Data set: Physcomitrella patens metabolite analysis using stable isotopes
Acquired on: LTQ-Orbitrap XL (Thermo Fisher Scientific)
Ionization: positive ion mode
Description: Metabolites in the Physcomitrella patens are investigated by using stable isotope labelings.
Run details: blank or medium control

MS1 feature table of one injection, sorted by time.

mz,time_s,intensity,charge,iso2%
478.265,3016,6.9e3,-,-
727.489,3019,1.5e4,-,-
642.576,3019,1.2e4,-,-
692.422,3019,1.1e4,-,-
462.327,3019,1.0e4,-,-
586.432,3019,9.7e3,-,-
693.455,3019,9.4e3,-,-
660.505,3019,8.5e3,-,-
576.411,3019,8.4e3,-,-
474.379,3019,7.0e3,-,-
702.551,3019,6.7e3,-,-
430.353,3019,6.2e3,-,-
526.483,3022,1.0e4,-,-
1221.347,3022,8.3e3,-,-
490.338,3022,8.0e3,-,-
188.641,3022,5.7e3,-,-
488.395,3024,1.3e4,-,-
639.556,3024,1.2e4,-,-
448.327,3024,7.6e3,-,-
518.397,3024,7.5e3,-,-
509.493,3024,6.7e3,-,-
188.626,3024,6.5e3,-,-
669.173,3027,1.6e4,-,-
496.421,3027,1.0e4,-,-
418.280,3027,7.5e3,-,-
759.277,3027,7.4e3,-,-
604.479,3027,6.5e3,-,-
606.385,3027,5.8e3,-,-
685.187,3029,1.5e4,-,-
498.416,3029,6.8e3,-,-
199.180,3029,6.7e3,-,-
408.223,3029,6.5e3,-,-
490.374,3029,6.5e3,-,-
634.380,3032,9.5e3,-,-
504.353,3032,7.6e3,-,-
793.245,3032,6.7e3,-,-
651.379,3032,6.3e3,-,-
581.329,3035,1.5e4,-,-
550.359,3035,9.5e3,-,-
592.369,3035,9.1e3,-,-
544.385,3035,5.5e3,-,-
820.542,3037,1.4e4,-,-
620.401,3037,8.8e3,-,-
524.307,3037,8.7e3,-,-
775.576,3037,7.2e3,-,-
562.395,3037,5.8e3,-,-
678.406,3040,1.6e4,-,-
662.411,3040,8.6e3,-,-
546.364,3040,7.7e3,-,-
514.447,3040,7.1e3,-,-
355.070,3043,1.8e4,-,-
612.168,3043,1.6e4,-,-
647.422,3043,1.2e4,-,-
556.442,3043,9.3e3,-,-
640.614,3043,7.7e3,-,-
464.374,3043,7.3e3,-,-
890.621,3043,7.0e3,-,-
548.431,3045,1.6e4,-,-
789.593,3045,8.4e3,-,-
835.561,3045,5.6e3,-,-
508.276,3045,5.6e3,-,-
532.312,3045,5.5e3,-,-
704.532,3045,5.3e3,-,-
198.074,3048,1.2e4,-,-
630.407,3048,1.2e4,-,-
588.583,3048,1.0e4,-,-
188.627,3048,8.3e3,-,-
744.192,3048,7.9e3,-,-
622.453,3048,7.2e3,-,-
417.285,3048,7.0e3,-,-
676.500,3048,6.5e3,-,-
188.638,3048,6.4e3,-,-
477.354,3051,1.4e4,-,-
548.380,3051,8.6e3,-,-
701.397,3051,7.0e3,-,-
570.473,3051,5.8e3,-,-
1016.689,3053,1.7e4,1,-
993.612,3053,1.5e4,-,-
576.462,3053,1.3e4,-,-
500.431,3053,9.8e3,-,-
498.415,3053,9.5e3,-,-
608.364,3053,8.8e3,-,-
656.546,3053,8.1e3,-,-
821.474,3053,7.8e3,-,-
718.547,3053,7.1e3,-,-
446.311,3053,6.8e3,-,-
743.192,3056,1.5e4,-,-
512.416,3056,1.1e4,-,-
465.128,3056,1.0e4,-,-
532.421,3056,8.4e3,-,-
612.359,3056,8.4e3,-,-
650.484,3056,8.1e3,-,-
532.354,3056,7.7e3,-,-
364.233,3059,1.4e4,-,-
954.860,3059,1.2e4,-,-
535.349,3059,1.2e4,-,-
410.275,3059,1.0e4,-,-
484.275,3059,8.2e3,-,-
476.322,3061,6.6e3,-,-
486.379,3061,6.6e3,-,-
